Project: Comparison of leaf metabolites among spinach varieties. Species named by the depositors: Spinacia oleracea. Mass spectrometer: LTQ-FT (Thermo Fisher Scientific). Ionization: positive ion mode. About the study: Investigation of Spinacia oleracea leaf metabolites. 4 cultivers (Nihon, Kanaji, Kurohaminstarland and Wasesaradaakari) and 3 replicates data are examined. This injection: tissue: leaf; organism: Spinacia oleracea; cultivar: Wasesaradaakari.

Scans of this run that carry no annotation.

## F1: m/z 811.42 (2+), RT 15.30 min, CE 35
mass/charge | RelativeIntensity [%]
--- | ---
666.18 | 12
680.21 | 53
681.03 | 17
723.02 | 20
728.17 | 7
736.79 | 100
737.51 | 31
788.46 | 24
793.88 | 16
1066.47 | 10
1164.54 | 12
1165.49 | 20
1166.60 | 6
1222.60 | 9

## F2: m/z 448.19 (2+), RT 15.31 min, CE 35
mass/charge | RelativeIntensity [%]
--- | ---
136.35 | 11
253.22 | 8
316.16 | 3
381.12 | 4
389.68 | 40
394.62 | 5
403.57 | 100
430.08 | 3
432.17 | 6
439.17 | 24
506.83 | 5
586.46 | 4
643.17 | 62
806.25 | 77

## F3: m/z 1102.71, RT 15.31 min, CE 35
mass/charge | RelativeIntensity [%]
--- | ---
339.21 | 18
485.26 | 18
486.15 | 19
487.10 | 8
608.34 | 14
647.11 | 20
647.99 | 14
648.60 | 11
665.26 | 91
666.32 | 100
892.40 | 25
989.36 | 19
1044.41 | 36
1084.48 | 40

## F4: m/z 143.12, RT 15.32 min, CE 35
mass/charge | RelativeIntensity [%]
--- | ---
86.28 | 3
97.33 | 4
102.12 | 20
115.22 | 4
120.07 | 2
122.56 | 10
125.15 | 100
131.61 | 2
133.88 | 2

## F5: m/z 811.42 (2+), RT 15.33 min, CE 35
mass/charge | RelativeIntensity [%]
--- | ---
666.55 | 14
680.21 | 58
681.01 | 21
722.71 | 13
728.07 | 7
736.73 | 100
737.45 | 34
788.51 | 24
793.73 | 12
1066.49 | 10
1164.53 | 7
1165.57 | 21
1166.50 | 5
1222.48 | 7

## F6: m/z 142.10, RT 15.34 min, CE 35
mass/charge | RelativeIntensity [%]
--- | ---
60.34 | 6
97.37 | 6
98.17 | 16
100.39 | 10
113.69 | 4
114.30 | 13
121.68 | 100
124.19 | 27
125.26 | 11
129.85 | 4
130.52 | 54
132.52 | 5
133.28 | 12
139.65 | 6

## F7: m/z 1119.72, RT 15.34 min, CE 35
mass/charge | RelativeIntensity [%]
--- | ---
623.13 | 100

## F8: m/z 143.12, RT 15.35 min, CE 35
mass/charge | RelativeIntensity [%]
--- | ---
97.32 | 5
102.17 | 12
122.15 | 5
122.77 | 6
125.16 | 100

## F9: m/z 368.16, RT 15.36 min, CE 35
mass/charge | RelativeIntensity [%]
--- | ---
211.22 | 8
230.89 | 14
248.51 | 17
249.20 | 10
287.28 | 9
315.06 | 100
324.20 | 7
327.17 | 37
332.18 | 10
332.98 | 8
345.17 | 14
350.12 | 16
351.79 | 9
359.74 | 17

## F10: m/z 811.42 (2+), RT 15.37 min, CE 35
mass/charge | RelativeIntensity [%]
--- | ---
666.26 | 12
680.18 | 49
680.89 | 19
722.92 | 20
727.81 | 7
736.77 | 100
737.48 | 35
788.25 | 14
788.92 | 12
793.67 | 12
1066.46 | 7
1164.73 | 10
1165.61 | 15
1222.53 | 9

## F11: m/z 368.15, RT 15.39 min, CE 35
mass/charge | RelativeIntensity [%]
--- | ---
231.02 | 15
248.91 | 19
287.18 | 48
290.83 | 9
314.29 | 16
315.10 | 100
322.15 | 13
324.16 | 11
327.27 | 53
346.74 | 9
350.07 | 18
350.79 | 10
358.95 | 34
359.56 | 10

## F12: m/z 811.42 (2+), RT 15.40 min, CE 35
mass/charge | RelativeIntensity [%]
--- | ---
666.20 | 10
680.38 | 59
681.36 | 5
722.76 | 10
728.11 | 7
736.80 | 100
737.53 | 21
788.42 | 21
793.55 | 12
1066.41 | 5
1164.60 | 9
1165.54 | 19
1166.49 | 6
1222.52 | 8

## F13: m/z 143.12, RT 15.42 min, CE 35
mass/charge | RelativeIntensity [%]
--- | ---
97.22 | 3
102.22 | 15
115.16 | 4
122.51 | 10
125.16 | 100
131.26 | 3

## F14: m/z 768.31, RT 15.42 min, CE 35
mass/charge | RelativeIntensity [%]
--- | ---
669.42 | 5
677.77 | 4
686.77 | 11
731.01 | 6
736.16 | 5
736.88 | 5
739.62 | 5
741.16 | 4
741.80 | 11
745.55 | 42
750.43 | 100
751.34 | 5
754.44 | 59
759.31 | 35

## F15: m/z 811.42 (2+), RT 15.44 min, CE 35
mass/charge | RelativeIntensity [%]
--- | ---
666.17 | 12
666.99 | 5
680.37 | 53
722.81 | 12
728.12 | 6
736.89 | 100
737.94 | 5
788.34 | 12
789.08 | 7
793.54 | 9
1066.46 | 6
1164.51 | 7
1165.53 | 15
1222.64 | 7

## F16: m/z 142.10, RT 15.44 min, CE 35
mass/charge | RelativeIntensity [%]
--- | ---
60.35 | 6
98.13 | 11
99.76 | 3
100.47 | 6
114.24 | 8
121.62 | 100
124.30 | 8
125.23 | 5
130.41 | 34
132.89 | 7

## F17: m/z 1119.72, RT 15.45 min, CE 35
mass/charge | RelativeIntensity [%]
--- | ---
530.05 | 100
1101.60 | 77

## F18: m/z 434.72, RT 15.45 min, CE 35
mass/charge | RelativeIntensity [%]
--- | ---
213.11 | 5
226.29 | 8
298.14 | 2
308.22 | 9
313.26 | 9
326.21 | 75
328.75 | 17
331.21 | 100
382.31 | 5
416.25 | 2

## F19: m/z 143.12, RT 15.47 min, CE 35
mass/charge | RelativeIntensity [%]
--- | ---
71.22 | 2
97.27 | 6
102.18 | 11
107.26 | 2
115.16 | 5
122.44 | 8
125.16 | 100
131.12 | 3
131.73 | 2
134.17 | 2

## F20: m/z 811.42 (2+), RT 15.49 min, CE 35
mass/charge | RelativeIntensity [%]
--- | ---
666.13 | 13
679.77 | 21
680.45 | 47
722.71 | 13
736.69 | 100
737.54 | 26
788.22 | 18
788.91 | 6
793.25 | 6
794.06 | 9
1066.46 | 6
1164.62 | 13
1165.53 | 15
1222.56 | 8

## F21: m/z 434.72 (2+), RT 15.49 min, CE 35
mass/charge | RelativeIntensity [%]
--- | ---
213.13 | 4
226.33 | 8
298.14 | 3
308.15 | 6
313.23 | 7
326.18 | 69
328.79 | 17
331.19 | 80
382.13 | 5
425.64 | 8
538.14 | 71
543.18 | 100
544.27 | 4
656.40 | 5

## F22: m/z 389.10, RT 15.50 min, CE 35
mass/charge | RelativeIntensity [%]
--- | ---
132.24 | 16
150.12 | 44
176.20 | 21
178.13 | 20
194.15 | 33
195.15 | 21
200.18 | 15
246.14 | 17
255.11 | 21
258.24 | 21
299.20 | 14
301.28 | 24
343.14 | 90
345.13 | 100

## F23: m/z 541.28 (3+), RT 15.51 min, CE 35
mass/charge | RelativeIntensity [%]
--- | ---
404.67 | 3
491.36 | 14
497.87 | 7
509.71 | 8
525.69 | 6
582.71 | 2
626.40 | 2
680.05 | 5
736.47 | 100
737.46 | 6

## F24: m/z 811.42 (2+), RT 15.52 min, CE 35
mass/charge | RelativeIntensity [%]
--- | ---
666.16 | 10
666.87 | 6
680.36 | 57
722.71 | 9
723.38 | 6
736.89 | 100
788.50 | 20
793.61 | 9
995.43 | 5
1065.50 | 5
1066.43 | 8
1164.48 | 7
1165.46 | 16
1222.57 | 7

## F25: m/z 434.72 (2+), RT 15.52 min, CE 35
mass/charge | RelativeIntensity [%]
--- | ---
213.20 | 3
226.29 | 10
298.19 | 4
308.00 | 3
313.20 | 5
326.15 | 62
328.76 | 14
331.15 | 92
382.16 | 4
425.77 | 3
538.15 | 69
543.21 | 100
544.10 | 5
656.40 | 5

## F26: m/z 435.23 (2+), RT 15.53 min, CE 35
mass/charge | RelativeIntensity [%]
--- | ---
226.28 | 8
313.27 | 7
326.18 | 67
327.25 | 8
328.72 | 14
329.33 | 5
331.17 | 100
332.31 | 14
382.24 | 5
538.22 | 74
539.19 | 12
543.19 | 94
544.18 | 23
656.43 | 5

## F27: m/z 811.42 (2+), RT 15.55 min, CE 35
mass/charge | RelativeIntensity [%]
--- | ---
666.21 | 11
680.36 | 58
722.76 | 12
728.17 | 6
736.89 | 100
737.89 | 6
788.48 | 22
793.70 | 9
794.44 | 5
1066.40 | 5
1164.56 | 9
1165.50 | 17
1166.49 | 4
1222.61 | 9

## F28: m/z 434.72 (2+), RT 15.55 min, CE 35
mass/charge | RelativeIntensity [%]
--- | ---
213.15 | 5
226.25 | 9
298.04 | 3
308.19 | 8
313.27 | 5
326.18 | 60
328.71 | 14
331.20 | 77
382.12 | 5
425.73 | 4
538.17 | 62
543.17 | 100
544.09 | 7
656.31 | 3

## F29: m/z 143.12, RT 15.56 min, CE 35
mass/charge | RelativeIntensity [%]
--- | ---
97.28 | 4
102.25 | 10
115.05 | 4
122.01 | 2
125.18 | 100

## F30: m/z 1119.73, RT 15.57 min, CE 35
mass/charge | RelativeIntensity [%]
--- | ---
1074.80 | 25
1084.35 | 100
1101.15 | 27

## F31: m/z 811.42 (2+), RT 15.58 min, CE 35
mass/charge | RelativeIntensity [%]
--- | ---
666.15 | 13
680.24 | 57
680.91 | 15
722.70 | 12
728.00 | 7
736.76 | 100
737.46 | 30
788.50 | 26
793.53 | 11
1066.50 | 8
1164.58 | 9
1165.50 | 22
1166.55 | 6
1222.54 | 8

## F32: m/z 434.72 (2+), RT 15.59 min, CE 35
mass/charge | RelativeIntensity [%]
--- | ---
213.15 | 5
226.16 | 6
308.14 | 14
313.16 | 4
326.24 | 59
328.75 | 10
331.24 | 69
416.18 | 6
417.11 | 5
425.84 | 5
538.15 | 61
543.16 | 100
543.99 | 11
656.34 | 5

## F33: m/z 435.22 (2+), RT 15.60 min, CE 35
mass/charge | RelativeIntensity [%]
--- | ---
226.28 | 7
313.19 | 9
326.11 | 59
327.21 | 8
328.72 | 14
331.22 | 93
332.26 | 13
382.26 | 8
416.85 | 18
425.91 | 8
538.09 | 82
539.27 | 16
543.18 | 100
544.13 | 31

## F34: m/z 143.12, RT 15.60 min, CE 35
mass/charge | RelativeIntensity [%]
--- | ---
97.25 | 5
102.15 | 10
107.29 | 4
115.25 | 3
122.06 | 8
122.71 | 6
125.15 | 100
131.04 | 3

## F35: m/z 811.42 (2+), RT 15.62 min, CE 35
mass/charge | RelativeIntensity [%]
--- | ---
666.48 | 17
680.19 | 53
680.97 | 20
722.90 | 22
727.78 | 5
736.78 | 100
737.47 | 33
788.52 | 30
793.63 | 9
1066.47 | 8
1164.56 | 10
1165.53 | 18
1166.59 | 7
1222.44 | 11

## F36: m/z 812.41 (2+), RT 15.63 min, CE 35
mass/charge | RelativeIntensity [%]
--- | ---
667.26 | 14
680.17 | 16
681.10 | 65
723.94 | 12
729.11 | 10
736.90 | 38
737.75 | 100
738.56 | 25
789.46 | 27
794.20 | 10
795.08 | 13
1165.61 | 10
1166.63 | 11
1167.53 | 12

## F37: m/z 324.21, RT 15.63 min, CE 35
mass/charge | RelativeIntensity [%]
--- | ---
212.23 | 3
268.19 | 100

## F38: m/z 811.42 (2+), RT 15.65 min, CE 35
mass/charge | RelativeIntensity [%]
--- | ---
666.34 | 14
680.25 | 54
680.90 | 15
722.96 | 21
728.09 | 8
736.78 | 100
737.47 | 33
788.40 | 19
789.00 | 9
794.07 | 7
1066.40 | 7
1164.65 | 11
1165.56 | 16
1222.57 | 10

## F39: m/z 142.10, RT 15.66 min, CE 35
mass/charge | RelativeIntensity [%]
--- | ---
60.33 | 4
72.27 | 2
83.15 | 2
96.32 | 4
97.31 | 4
98.25 | 11
100.54 | 6
112.62 | 3
114.12 | 14
121.69 | 100
124.16 | 20
125.25 | 13
130.54 | 27
133.14 | 9

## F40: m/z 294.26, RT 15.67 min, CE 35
mass/charge | RelativeIntensity [%]
--- | ---
173.14 | 3
249.04 | 100
276.00 | 3
285.28 | 2

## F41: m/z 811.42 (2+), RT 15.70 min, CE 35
mass/charge | RelativeIntensity [%]
--- | ---
666.31 | 19
680.19 | 49
680.91 | 16
722.78 | 12
723.51 | 8
736.74 | 100
737.41 | 28
788.49 | 23
794.03 | 10
1066.49 | 8
1164.66 | 9
1165.53 | 13
1166.58 | 6
1222.64 | 8

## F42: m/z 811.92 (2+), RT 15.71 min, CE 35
mass/charge | RelativeIntensity [%]
--- | ---
666.74 | 16
680.14 | 22
680.94 | 53
722.83 | 8
723.55 | 15
728.66 | 8
736.77 | 40
737.44 | 100
789.02 | 22
794.19 | 10
1066.48 | 6
1165.62 | 13
1166.54 | 13
1223.58 | 9

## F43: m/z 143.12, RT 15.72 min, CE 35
mass/charge | RelativeIntensity [%]
--- | ---
97.32 | 6
102.17 | 19
115.19 | 2
122.15 | 3
122.81 | 9
125.16 | 100
134.18 | 3

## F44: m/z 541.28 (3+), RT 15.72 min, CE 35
mass/charge | RelativeIntensity [%]
--- | ---
465.24 | 12
476.08 | 3
491.32 | 12
497.98 | 6
509.71 | 7
530.72 | 3
582.76 | 5
586.41 | 3
614.38 | 3
630.44 | 11
680.01 | 4
736.51 | 100
737.53 | 5
794.59 | 4

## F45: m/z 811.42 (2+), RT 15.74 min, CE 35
mass/charge | RelativeIntensity [%]
--- | ---
665.95 | 7
666.56 | 11
680.18 | 50
680.86 | 17
722.82 | 18
736.75 | 100
737.45 | 29
788.49 | 27
794.06 | 5
1066.45 | 8
1164.54 | 9
1165.51 | 18
1166.58 | 7
1222.52 | 8

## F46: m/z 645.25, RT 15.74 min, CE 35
mass/charge | RelativeIntensity [%]
--- | ---
267.21 | 21
285.24 | 33
303.12 | 100
465.07 | 95
483.01 | 18
522.99 | 4
546.10 | 6
585.15 | 8
606.65 | 9
609.14 | 4
625.36 | 13
626.87 | 67
629.51 | 7
636.39 | 5

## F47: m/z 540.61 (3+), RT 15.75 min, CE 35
mass/charge | RelativeIntensity [%]
--- | ---
465.38 | 15
482.25 | 3
491.46 | 13
497.86 | 4
509.70 | 8
525.65 | 5
582.72 | 3
586.80 | 3
630.30 | 7
679.80 | 3
680.51 | 4
736.52 | 100
737.42 | 5
794.55 | 4

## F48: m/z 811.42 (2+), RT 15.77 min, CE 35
mass/charge | RelativeIntensity [%]
--- | ---
666.22 | 13
680.10 | 46
680.94 | 14
722.95 | 15
736.73 | 100
737.35 | 37
788.50 | 17
793.72 | 10
1065.55 | 6
1066.55 | 9
1164.46 | 8
1165.49 | 20
1166.55 | 6
1222.64 | 8

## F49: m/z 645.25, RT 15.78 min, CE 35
mass/charge | RelativeIntensity [%]
--- | ---
267.34 | 14
285.12 | 20
303.20 | 100
321.20 | 5
417.23 | 7
436.03 | 3
464.87 | 83
482.93 | 11
494.34 | 5
563.56 | 3
611.16 | 12
623.91 | 5
626.56 | 21
627.20 | 39

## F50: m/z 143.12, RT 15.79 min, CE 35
mass/charge | RelativeIntensity [%]
--- | ---
71.36 | 2
97.28 | 7
102.22 | 15
115.25 | 6
122.11 | 4
122.77 | 6
125.13 | 100
131.00 | 3

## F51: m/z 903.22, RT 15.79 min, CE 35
mass/charge | RelativeIntensity [%]
--- | ---
389.12 | 100
551.11 | 15

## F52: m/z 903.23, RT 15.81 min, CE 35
mass/charge | RelativeIntensity [%]
--- | ---
389.12 | 100
551.10 | 16

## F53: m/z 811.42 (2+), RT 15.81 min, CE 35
mass/charge | RelativeIntensity [%]
--- | ---
666.26 | 12
679.80 | 12
680.45 | 47
722.78 | 10
727.91 | 4
736.92 | 100
788.18 | 14
788.89 | 7
793.52 | 8
1066.44 | 5
1164.55 | 9
1165.51 | 15
1166.59 | 5
1222.63 | 6

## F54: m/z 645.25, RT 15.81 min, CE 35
mass/charge | RelativeIntensity [%]
--- | ---
267.22 | 22
285.16 | 31
303.20 | 100
436.19 | 4
465.06 | 77
482.77 | 5
483.38 | 4
555.06 | 3
595.41 | 7
614.78 | 3
618.66 | 6
624.52 | 3
626.89 | 48
629.04 | 6

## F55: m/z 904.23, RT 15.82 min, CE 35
mass/charge | RelativeIntensity [%]
--- | ---
389.12 | 100
390.13 | 86
551.09 | 12
552.07 | 18

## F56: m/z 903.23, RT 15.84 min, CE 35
mass/charge | RelativeIntensity [%]
--- | ---
389.11 | 100
551.14 | 14

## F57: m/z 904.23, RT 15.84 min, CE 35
mass/charge | RelativeIntensity [%]
--- | ---
389.16 | 100
390.16 | 79
551.12 | 10
552.10 | 15

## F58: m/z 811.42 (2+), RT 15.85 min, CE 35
mass/charge | RelativeIntensity [%]
--- | ---
666.25 | 14
680.35 | 47
722.98 | 11
728.49 | 6
736.96 | 100
737.97 | 4
788.41 | 19
793.23 | 4
794.03 | 10
1066.49 | 9
1164.69 | 8
1165.50 | 12
1166.56 | 4
1222.58 | 8

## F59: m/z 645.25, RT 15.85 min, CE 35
mass/charge | RelativeIntensity [%]
--- | ---
195.26 | 3
267.16 | 18
285.20 | 24
303.14 | 100
421.13 | 3
436.45 | 4
464.48 | 7
465.11 | 53
482.13 | 2
483.05 | 6
511.99 | 3
548.96 | 3
626.88 | 62
630.58 | 4

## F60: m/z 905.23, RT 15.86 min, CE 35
mass/charge | RelativeIntensity [%]
--- | ---
389.11 | 100
390.08 | 88
391.16 | 59
551.07 | 8
552.08 | 15
553.20 | 18

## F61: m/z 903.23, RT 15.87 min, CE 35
mass/charge | RelativeIntensity [%]
--- | ---
389.09 | 100
551.06 | 14

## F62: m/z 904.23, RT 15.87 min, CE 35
mass/charge | RelativeIntensity [%]
--- | ---
389.07 | 100
390.16 | 83
551.16 | 11
552.17 | 14

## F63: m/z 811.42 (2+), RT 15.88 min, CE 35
mass/charge | RelativeIntensity [%]
--- | ---
666.18 | 10
666.79 | 4
680.34 | 50
722.75 | 11
723.35 | 4
736.93 | 100
737.80 | 4
788.43 | 21
793.69 | 5
995.49 | 5
1066.42 | 5
1164.51 | 7
1165.52 | 16
1222.55 | 7

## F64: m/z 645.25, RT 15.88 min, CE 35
mass/charge | RelativeIntensity [%]
--- | ---
195.61 | 3
267.26 | 12
285.18 | 25
303.14 | 100
421.18 | 3
436.20 | 2
464.97 | 86
483.10 | 4
583.43 | 2
595.03 | 2
604.41 | 2
623.81 | 2
626.26 | 22
627.06 | 59

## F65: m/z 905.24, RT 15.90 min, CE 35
mass/charge | RelativeIntensity [%]
--- | ---
389.13 | 100
390.13 | 89
391.09 | 58
551.02 | 9
552.12 | 14
553.19 | 19

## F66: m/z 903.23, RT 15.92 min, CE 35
mass/charge | RelativeIntensity [%]
--- | ---
389.15 | 100
551.08 | 16

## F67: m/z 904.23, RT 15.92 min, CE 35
mass/charge | RelativeIntensity [%]
--- | ---
389.14 | 100
390.13 | 73
551.06 | 10
552.16 | 18

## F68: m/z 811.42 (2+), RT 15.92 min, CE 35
mass/charge | RelativeIntensity [%]
--- | ---
666.35 | 17
680.20 | 50
680.96 | 11
722.96 | 22
728.48 | 6
736.76 | 100
737.46 | 32
788.39 | 20
793.58 | 13
1066.48 | 8
1164.57 | 7
1165.56 | 18
1166.66 | 6
1222.58 | 8

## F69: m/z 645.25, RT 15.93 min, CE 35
mass/charge | RelativeIntensity [%]
--- | ---
267.19 | 21
285.09 | 24
303.15 | 89
436.13 | 9
465.04 | 100
514.97 | 6
610.19 | 11
610.87 | 7
620.78 | 15
623.94 | 9
626.73 | 47
627.40 | 45
630.03 | 8
632.98 | 8

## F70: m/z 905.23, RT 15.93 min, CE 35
mass/charge | RelativeIntensity [%]
--- | ---
389.13 | 100
390.13 | 85
391.08 | 65
551.06 | 8
552.15 | 11
553.22 | 15

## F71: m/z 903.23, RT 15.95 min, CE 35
mass/charge | RelativeIntensity [%]
--- | ---
389.08 | 100
551.15 | 16

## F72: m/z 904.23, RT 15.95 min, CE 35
mass/charge | RelativeIntensity [%]
--- | ---
389.11 | 100
390.11 | 83
551.17 | 12
552.21 | 15

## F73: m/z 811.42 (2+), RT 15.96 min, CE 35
mass/charge | RelativeIntensity [%]
--- | ---
666.21 | 14
680.22 | 56
680.95 | 16
722.76 | 15
728.02 | 8
736.38 | 36
737.06 | 100
788.28 | 17
789.04 | 6
793.58 | 11
1066.52 | 9
1164.48 | 15
1165.49 | 18
1222.60 | 8

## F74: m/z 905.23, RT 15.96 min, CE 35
mass/charge | RelativeIntensity [%]
--- | ---
389.10 | 100
390.09 | 100
391.18 | 64
551.16 | 10
552.11 | 13
553.12 | 15

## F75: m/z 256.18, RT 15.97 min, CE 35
mass/charge | RelativeIntensity [%]
--- | ---
88.22 | 6
111.53 | 3
116.46 | 4
130.30 | 19
189.26 | 5
200.26 | 4
210.24 | 3
219.86 | 3
226.08 | 4
227.06 | 3
237.43 | 2
238.56 | 9
239.23 | 100
244.11 | 4

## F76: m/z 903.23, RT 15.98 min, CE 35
mass/charge | RelativeIntensity [%]
--- | ---
389.09 | 100
551.16 | 15

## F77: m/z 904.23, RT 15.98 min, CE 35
mass/charge | RelativeIntensity [%]
--- | ---
389.12 | 100
390.13 | 82
551.08 | 10
552.19 | 13

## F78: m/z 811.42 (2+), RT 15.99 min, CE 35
mass/charge | RelativeIntensity [%]
--- | ---
666.30 | 15
680.19 | 49
680.93 | 18
722.74 | 10
736.77 | 100
737.46 | 28
788.36 | 13
789.03 | 7
793.93 | 7
1066.47 | 7
1164.46 | 6
1165.53 | 18
1166.54 | 5
1222.62 | 6

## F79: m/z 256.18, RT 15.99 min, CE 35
mass/charge | RelativeIntensity [%]
--- | ---
88.21 | 3
102.42 | 3
130.42 | 10
172.28 | 3
210.14 | 4
212.32 | 2
215.33 | 3
232.72 | 2
238.10 | 7
239.20 | 100
247.39 | 2

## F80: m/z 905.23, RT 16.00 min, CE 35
mass/charge | RelativeIntensity [%]
--- | ---
389.13 | 100
390.13 | 80
391.17 | 65
551.14 | 7
552.13 | 14
553.12 | 18

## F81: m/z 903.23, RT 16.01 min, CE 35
mass/charge | RelativeIntensity [%]
--- | ---
389.09 | 100
551.07 | 15

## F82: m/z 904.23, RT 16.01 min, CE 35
mass/charge | RelativeIntensity [%]
--- | ---
389.09 | 100
390.09 | 78
551.11 | 12
552.15 | 15

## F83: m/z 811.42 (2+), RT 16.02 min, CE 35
mass/charge | RelativeIntensity [%]
--- | ---
666.45 | 24
680.24 | 64
680.94 | 21
722.86 | 17
727.91 | 11
736.72 | 100
737.37 | 37
788.54 | 24
793.33 | 8
794.16 | 7
1066.51 | 9
1164.49 | 10
1165.46 | 22
1166.60 | 7

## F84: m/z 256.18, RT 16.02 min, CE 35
mass/charge | RelativeIntensity [%]
--- | ---
88.32 | 3
102.20 | 7
130.23 | 16
131.36 | 2
137.25 | 2
186.36 | 3
189.32 | 2
211.27 | 5
215.12 | 3
228.19 | 4
233.18 | 8
234.07 | 2
239.21 | 100
246.96 | 3

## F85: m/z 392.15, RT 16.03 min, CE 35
mass/charge | RelativeIntensity [%]
--- | ---
149.13 | 3
245.11 | 100
263.13 | 15
317.11 | 6
374.26 | 3

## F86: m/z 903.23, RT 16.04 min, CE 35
mass/charge | RelativeIntensity [%]
--- | ---
389.13 | 100
551.10 | 15

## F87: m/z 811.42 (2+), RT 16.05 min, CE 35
mass/charge | RelativeIntensity [%]
--- | ---
666.17 | 12
680.19 | 49
680.88 | 13
722.70 | 12
727.95 | 6
736.82 | 100
737.52 | 33
788.33 | 17
789.06 | 6
793.77 | 13
1066.56 | 8
1164.47 | 7
1165.48 | 16
1222.52 | 6

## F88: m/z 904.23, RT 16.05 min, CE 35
mass/charge | RelativeIntensity [%]
--- | ---
389.11 | 100
390.22 | 84
551.10 | 7
552.20 | 17

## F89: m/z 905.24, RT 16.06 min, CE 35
mass/charge | RelativeIntensity [%]
--- | ---
389.14 | 100
390.16 | 88
391.11 | 60
551.09 | 8
552.08 | 14
553.15 | 14

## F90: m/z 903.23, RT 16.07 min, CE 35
mass/charge | RelativeIntensity [%]
--- | ---
389.11 | 100
551.06 | 16

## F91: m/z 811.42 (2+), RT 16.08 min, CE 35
mass/charge | RelativeIntensity [%]
--- | ---
665.89 | 7
666.59 | 10
680.21 | 46
680.96 | 16
722.91 | 18
736.76 | 100
737.43 | 29
788.56 | 23
793.90 | 7
1066.45 | 7
1164.48 | 8
1165.54 | 20
1166.59 | 6
1222.57 | 7
